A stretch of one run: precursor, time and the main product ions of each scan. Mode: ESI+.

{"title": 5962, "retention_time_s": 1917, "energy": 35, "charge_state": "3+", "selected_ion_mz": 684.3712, "m_z": [550.0485,564.9258,577.3716,582.9973,585.4616,608.0117,614.6693,620.7798,626.6143,631.7445,634.6949,635.3222,641.0228,647.5734,672.8600,734.2036,824.2273,847.2333,848.5533,861.4199,911.3913,1909.2126,1958.1122,1962.5182,1968.7219,1979.1373,1985.0055,1987.1681,1987.8851,1992.4211,1995.4513,1998.7561,1999.9186], "abundance": [964,607,497,5195,553,2316,645,1149,7798,1050,469,864,10000,335,267,1367,228,246,215,250,1365,219,241,944,566,292,281,1140,333,809,732,333,646]}

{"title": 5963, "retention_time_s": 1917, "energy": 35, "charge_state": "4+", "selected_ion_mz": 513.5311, "m_z": [456.2779,470.0343,474.0242,481.0801,565.0666,583.0873,608.1399,641.1270,1980.4550], "abundance": [1426,313,633,2839,399,294,6841,10000,248]}

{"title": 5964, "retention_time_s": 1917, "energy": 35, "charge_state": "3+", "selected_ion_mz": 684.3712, "m_z": [549.8781,565.3809,573.6507,577.3645,582.7610,583.4061,585.5010,607.7819,608.4695,620.7435,621.7623,626.6942,627.5078,631.7114,635.1840,641.1389,647.2598,734.1764,735.1634,911.2791,1761.7997,1818.4489,1861.3302,1871.8660,1902.5790,1922.6127,1944.3939,1962.0471,1966.2625,1970.8988,1975.8060,1980.5071,1983.5291,1990.1832,1991.6965,1999.5232], "abundance": [701,429,441,458,2023,3362,589,1642,1064,1207,503,8096,443,1006,1830,10000,645,1157,568,1170,429,351,428,966,1459,468,1014,887,920,455,1027,399,5610,2207,763,725]}

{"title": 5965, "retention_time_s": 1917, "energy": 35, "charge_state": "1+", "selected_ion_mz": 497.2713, "m_z": [213.0793,230.0879,268.1886,343.3031,365.2457,436.5037,479.3027,480.3217], "abundance": [640,10000,561,881,327,219,480,595]}

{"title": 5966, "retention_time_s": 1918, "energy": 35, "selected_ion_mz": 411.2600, "m_z": [213.0907,365.2108,379.3462,384.9510,385.6837], "abundance": [10000,405,1298,3232,299]}

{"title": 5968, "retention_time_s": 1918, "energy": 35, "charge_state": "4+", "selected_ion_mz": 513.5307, "m_z": [456.2394,474.0076,481.0663,565.0338,583.2075,608.0729,608.9181,641.1193,1843.0842,1909.6859,1955.3951,1965.0214,1979.7618,1992.5389], "abundance": [1376,1008,2690,375,584,7031,251,10000,252,475,287,767,415,255]}

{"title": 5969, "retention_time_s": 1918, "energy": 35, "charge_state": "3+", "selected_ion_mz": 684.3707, "m_z": [549.9452,550.5461,565.4332,583.1216,585.4104,602.0994,608.0862,614.5815,620.6934,621.3368,626.0365,626.8865,631.6927,634.9993,635.6142,641.1666,647.1946,672.8362,734.1819,824.2863,846.7742,911.3694,912.1765,960.9149,1898.4504,1909.5802,1953.2177,1962.1554,1965.8186,1970.0959,1977.0245], "abundance": [453,268,371,4688,385,394,1866,412,778,258,411,8013,638,735,477,10000,561,285,1322,269,419,975,288,319,873,301,263,2363,332,2299,236]}

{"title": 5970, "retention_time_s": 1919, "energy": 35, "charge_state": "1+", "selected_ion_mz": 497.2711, "m_z": [213.1144,230.0695,268.1165,343.1702,365.2749,436.5181,479.3768,480.2493], "abundance": [584,10000,590,760,327,255,547,668]}

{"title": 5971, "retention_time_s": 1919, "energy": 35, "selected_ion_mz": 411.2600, "m_z": [213.1686,365.3366,375.9697,385.0728,385.8510], "abundance": [10000,625,214,2448,514]}

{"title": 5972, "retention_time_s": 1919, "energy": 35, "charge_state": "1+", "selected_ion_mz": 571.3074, "m_z": [213.1379,230.1021,231.1360,329.1908,553.1981,554.2577], "abundance": [381,10000,882,958,1833,582]}

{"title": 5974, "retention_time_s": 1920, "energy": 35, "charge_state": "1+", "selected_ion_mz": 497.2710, "m_z": [213.1767,230.0703,268.2297,343.2559,479.4066,480.3134], "abundance": [777,10000,513,805,313,523]}

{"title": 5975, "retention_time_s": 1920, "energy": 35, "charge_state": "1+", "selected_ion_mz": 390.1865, "m_z": [132.0454,241.1001,259.0927,354.1234,372.1050], "abundance": [788,399,649,632,10000]}

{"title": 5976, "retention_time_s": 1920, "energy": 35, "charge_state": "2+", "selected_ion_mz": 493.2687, "m_z": [157.0674,184.9844,256.1692,299.2051,342.2394,392.4999,401.3066,401.9601,419.1828,427.5753,428.4006,457.9442,470.6568,475.0651,476.1019,476.8740,483.2157,484.5551,485.4463,541.7221,542.4069,643.3568,669.4045,670.3898,687.4521,688.6357,740.6234,801.4659,802.5273,837.6008,840.5798,854.4114,855.4212,925.5284,926.7399], "abundance": [384,1497,254,1840,243,851,9482,1058,519,1538,251,263,930,331,1224,204,211,3032,266,305,236,521,235,476,10000,1076,364,8433,569,416,227,550,428,495,203]}

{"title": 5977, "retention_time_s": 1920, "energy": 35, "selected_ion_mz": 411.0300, "m_z": [131.9568,213.1199,359.9837,365.2926,385.0314,390.7817,401.8542], "abundance": [363,10000,307,335,1549,201,292]}

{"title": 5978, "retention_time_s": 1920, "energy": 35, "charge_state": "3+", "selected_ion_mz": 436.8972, "m_z": [199.1098,227.0827,533.1971,541.9947,589.5840,598.3862,599.0121,840.4357], "abundance": [409,486,459,10000,211,2157,922,404]}

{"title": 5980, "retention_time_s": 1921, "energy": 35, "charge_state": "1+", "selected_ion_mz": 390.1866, "m_z": [132.0683,241.0400,259.1207,354.0823,372.1232], "abundance": [742,474,672,616,10000]}

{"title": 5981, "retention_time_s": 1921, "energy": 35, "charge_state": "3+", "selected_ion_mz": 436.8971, "m_z": [199.0993,227.0842,484.9699,533.2456,542.0280,589.6096,598.5844,840.4465], "abundance": [357,506,301,331,10000,311,3259,435]}

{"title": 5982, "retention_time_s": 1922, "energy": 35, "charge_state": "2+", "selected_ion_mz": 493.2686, "m_z": [156.9630,184.9795,246.1713,256.2246,299.1403,313.3556,342.2131,392.5325,401.2875,401.9337,419.4957,427.6044,428.2581,470.6789,475.4905,476.1664,483.4258,484.5630,503.4426,542.1535,590.5732,643.3795,669.7792,670.5643,687.4407,688.5593,738.5009,740.4827,784.6462,801.4742,802.6209,837.6812,838.7249,854.5373,855.4935,925.4426], "abundance": [300,1428,201,235,2544,446,403,903,9526,1058,262,1304,602,1392,338,1300,245,3831,214,493,241,571,255,355,10000,1134,415,521,221,9897,928,595,216,870,1103,741]}

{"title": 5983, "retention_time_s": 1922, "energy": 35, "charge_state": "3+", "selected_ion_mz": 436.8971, "m_z": [199.0956,227.0572,485.1540,533.0463,533.9968,542.0274,542.9308,589.6317,598.6630,840.4685], "abundance": [430,595,252,467,225,10000,611,292,3657,343]}

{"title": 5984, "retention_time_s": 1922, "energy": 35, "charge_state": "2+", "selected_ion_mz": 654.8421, "m_z": [226.9954,243.1014,341.1999,370.1880,469.2407,481.3376,485.0789,499.3347,533.0073,541.8284,542.4390,566.4517,567.3383,575.6708,580.6403,589.3976,590.0532,598.6105,614.4710,623.7987,637.4252,645.9250,646.5284,810.4891,811.4941,822.4161,840.4405,841.5694,939.5400,940.6247,968.5788,969.6187,1040.5135,1041.6094,1082.4763,1083.6061], "abundance": [546,699,427,810,457,676,715,1050,887,3032,1244,585,646,1421,1661,3562,989,4436,737,476,633,1404,1199,2264,744,513,10000,3157,1794,593,825,430,1431,645,1847,489]}

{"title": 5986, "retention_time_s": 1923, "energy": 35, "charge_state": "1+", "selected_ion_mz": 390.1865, "m_z": [132.0587,241.0489,259.0717,354.1053,372.1333], "abundance": [911,456,641,668,10000]}

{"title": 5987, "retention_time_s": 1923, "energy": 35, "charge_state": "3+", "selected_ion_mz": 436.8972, "m_z": [199.1417,227.0599,533.0159,542.0005,543.0626,589.6650,598.5984,840.4293,841.4771], "abundance": [375,473,343,10000,249,231,3359,445,234]}

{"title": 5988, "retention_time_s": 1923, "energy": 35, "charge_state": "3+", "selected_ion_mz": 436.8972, "m_z": [199.1030,227.0867,533.1909,542.0787,542.9669,589.6458,598.4111,599.0931,840.4809], "abundance": [368,582,428,10000,723,332,1804,1477,266]}

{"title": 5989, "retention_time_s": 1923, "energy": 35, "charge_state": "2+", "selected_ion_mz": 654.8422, "m_z": [226.0129,243.1482,269.2111,341.1771,370.2321,469.4768,499.3710,524.8491,532.6688,533.5040,542.0413,566.4310,567.5731,575.6627,580.6312,589.5622,598.4385,599.0599,614.5063,632.0554,637.6528,646.1708,810.5405,811.5860,822.5279,840.4667,841.4958,939.5554,951.5262,968.5771,969.5318,1022.6848,1040.5740,1041.6980,1064.8309,1082.6183], "abundance": [399,423,435,403,660,453,1226,356,348,402,3115,462,577,2244,1343,3977,3452,1240,469,457,745,2769,2122,800,442,10000,3076,1627,540,709,491,384,1703,525,389,1567]}

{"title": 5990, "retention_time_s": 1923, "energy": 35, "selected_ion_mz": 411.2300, "m_z": [213.0692,379.4066,385.1026,385.9097,400.1024,401.9081], "abundance": [10000,613,2732,253,280,224]}

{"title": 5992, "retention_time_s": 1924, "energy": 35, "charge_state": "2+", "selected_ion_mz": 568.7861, "m_z": [188.0960,249.1093,302.1845,303.3317,377.1783,378.0421,430.2990,431.3906,436.1957,453.2513,458.1078,459.3929,466.8563,467.4850,475.9814,505.4451,543.3672,558.3134,559.8281,560.5063,561.3289,576.4291,631.6051,632.4384,633.3719,707.3746,708.4979,760.4601,761.5419,818.4916,834.9097,835.5413,836.5711,871.4914,872.6369,888.5793], "abundance": [450,1465,6719,1162,3872,573,3015,529,973,515,883,552,1525,624,427,1659,710,1500,4045,3367,575,821,443,3398,681,7793,2058,2239,502,480,536,10000,3884,886,508,519]}

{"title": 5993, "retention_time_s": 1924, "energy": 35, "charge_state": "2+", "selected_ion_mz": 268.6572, "m_z": [86.0321,120.0232,165.9986,167.1055,215.0891,222.1505,240.1560,243.0598,245.7975,250.2048,259.8846,294.2523,389.2435,390.3529,405.2445,406.1750,423.2698,424.2533], "abundance": [690,491,348,263,464,265,313,996,471,396,1227,1781,1598,228,2098,328,10000,1282]}

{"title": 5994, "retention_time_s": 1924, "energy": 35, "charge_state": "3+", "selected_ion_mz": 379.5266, "m_z": [159.0064,221.0881,244.3864,249.0602,263.2156,264.2407,274.6937,279.8234,288.7551,302.2301,316.6011,321.2093,321.8738,346.3027,356.0109,359.0960,364.5280,368.1668,369.9492,371.0698,372.1956,373.7774,418.4585,427.6518,430.3524,436.1718,436.9837,444.9715,467.0074,475.9372,494.3333,495.1919,513.3358,561.3028,632.3043,633.4589], "abundance": [536,1087,568,3816,1558,438,527,737,1017,806,441,741,480,536,708,494,2214,1313,2079,978,962,2225,919,492,829,10000,2510,1136,1277,2800,2061,631,493,1382,806,448]}

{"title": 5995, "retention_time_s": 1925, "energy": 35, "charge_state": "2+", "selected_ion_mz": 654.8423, "m_z": [243.1895,341.2701,370.2115,469.5458,481.3979,484.9827,499.3721,532.8116,533.5001,541.8099,542.4276,558.3146,575.5425,580.5098,589.5696,598.5767,614.2880,624.5541,632.1840,637.3419,646.1369,709.4717,810.4971,811.5588,822.5256,840.4506,841.5195,939.5691,940.6475,951.5551,968.5676,969.5449,1040.5630,1041.6309,1064.6917,1082.5824], "abundance": [655,925,949,494,989,557,1219,441,619,2158,1610,543,1725,2214,5103,4456,737,383,697,1528,2952,639,2344,1351,400,10000,3164,1423,807,628,834,439,1790,779,465,1913]}

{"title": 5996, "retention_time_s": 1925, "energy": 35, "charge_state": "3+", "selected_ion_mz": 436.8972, "m_z": [199.0669,226.9130,484.9789,533.2073,542.0403,542.9066,589.6658,598.6469,599.5848,840.4454], "abundance": [344,728,208,313,10000,1022,326,3394,302,372]}

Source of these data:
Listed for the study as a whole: food metagenome, blank sample
Instrument: LTQ-FT (Thermo Fisher Scientific)
This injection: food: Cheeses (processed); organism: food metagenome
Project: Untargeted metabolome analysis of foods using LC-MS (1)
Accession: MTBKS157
